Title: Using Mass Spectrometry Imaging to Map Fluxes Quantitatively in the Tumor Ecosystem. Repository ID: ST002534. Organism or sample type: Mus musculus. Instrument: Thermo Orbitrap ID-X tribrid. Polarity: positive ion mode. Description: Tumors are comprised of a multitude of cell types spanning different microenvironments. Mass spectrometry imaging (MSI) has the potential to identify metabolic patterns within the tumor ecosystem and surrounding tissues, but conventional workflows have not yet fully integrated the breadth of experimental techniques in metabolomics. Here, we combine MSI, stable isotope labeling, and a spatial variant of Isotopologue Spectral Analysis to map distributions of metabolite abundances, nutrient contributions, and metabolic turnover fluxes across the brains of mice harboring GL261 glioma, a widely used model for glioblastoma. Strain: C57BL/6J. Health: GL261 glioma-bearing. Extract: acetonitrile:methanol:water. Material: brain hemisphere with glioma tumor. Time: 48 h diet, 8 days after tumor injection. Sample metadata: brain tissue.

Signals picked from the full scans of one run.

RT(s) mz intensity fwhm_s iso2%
290 313.108 4.2e3 28 -
292 130.085 8.3e4 8 -
292 166.072 7.7e4 10 5
292 114.066 5.3e4 23 -
292 168.079 2.7e4 11 -
292 138.091 2.2e4 32 -
292 360.155 2.2e4 19 -
292 618.183 1.9e4 43 -
292 116.143 1.9e4 17 -
292 123.964 1.5e4 23 -
292 103.050 1.5e4 10 -
292 262.091 1.1e4 10 -
292 192.065 9.7e3 10 -
292 330.166 9.2e3 17 -
292 196.097 8.7e3 8 -
292 551.980 8.3e3 10 -
292 191.058 5.6e3 11 -
292 195.123 5.4e3 25 -
292 168.065 5.2e3 13 -
292 259.081 5.2e3 8 -
292 219.161 4.7e3 8 -
292 237.911 3.5e3 13 -
292 93.034 3.2e3 13 -
294 194.085 7.3e4 21 -
294 203.139 3.9e4 13 -
294 544.457 2.7e4 13 -
294 173.477 2.6e4 10 -
294 614.182 1.4e4 26 -
294 205.146 1.3e4 13 -
294 356.218 1.2e4 10 -
294 357.188 1.1e4 8 -
294 196.063 1.1e4 8 -
294 347.124 9.5e3 19 -
294 169.082 9.2e3 13 -
294 616.161 8.7e3 8 -
294 290.160 8.6e3 11 -
294 329.174 8.2e3 8 -
294 217.155 7.7e3 10 -
294 745.257 7.2e3 11 -
294 394.207 5.5e3 10 -
294 474.002 5.2e3 10 -
294 170.086 5.0e3 10 -
294 735.573 4.9e3 10 -
294 651.566 4.8e3 38 -
294 427.369 4.2e3 10 -
294 616.154 4.0e3 11 -
294 261.088 3.9e3 8 -
294 215.139 3.5e3 26 -
296 119.088 4.7e4 10 -
296 84.080 3.2e4 10 -
296 73.083 2.2e4 10 -
296 731.261 9.3e3 8 -
296 370.153 7.2e3 8 -
296 291.064 7.0e3 8 -
296 100.112 5.7e3 28 -
296 534.860 3.6e3 10 -
297 160.097 8.3e4 13 -
297 70.064 7.8e4 8 -
297 130.085 7.5e4 8 -
297 117.072 4.5e4 11 -
297 198.089 2.6e4 13 -
297 371.157 9.8e3 9 -
297 83.060 7.6e3 17 -
297 203.082 4.4e3 19 -
297 369.150 4.1e3 10 -
299 119.079 5.7e4 9 -
299 114.091 1.2e4 21 -
299 93.045 7.6e3 23 -
299 240.109 6.2e3 13 -
301 100.076 1.2e4 15 -
301 176.128 8.5e3 21 -
301 163.053 7.4e3 9 -
301 147.984 4.9e3 21 -
303 173.477 5.3e4 9 -
303 542.442 2.5e4 13 -
303 221.017 1.6e4 8 -
303 74.078 1.1e4 15 -
303 90.091 1.1e4 17 -
303 116.100 9.4e3 9 -
303 118.123 5.9e3 15 -
303 456.883 5.5e3 28 -
303 77.013 4.9e3 49 -
305 71.068 6.4e4 11 -
305 74.079 6.1e4 11 -
305 231.134 5.9e4 9 -
305 117.068 3.7e4 11 -
305 327.159 3.2e4 11 -
305 198.089 3.1e4 8 -
305 786.165 2.9e4 11 -
305 194.048 2.1e4 9 -
305 138.053 1.7e4 8 -
305 203.139 1.7e4 17 -
305 791.181 1.2e4 11 -
305 141.999 1.1e4 9 -
305 729.245 9.3e3 11 -
305 247.129 9.2e3 23 -
305 270.119 7.4e3 13 -
305 131.082 7.3e3 11 -
305 160.034 6.5e3 8 -
305 98.060 5.9e3 13 -
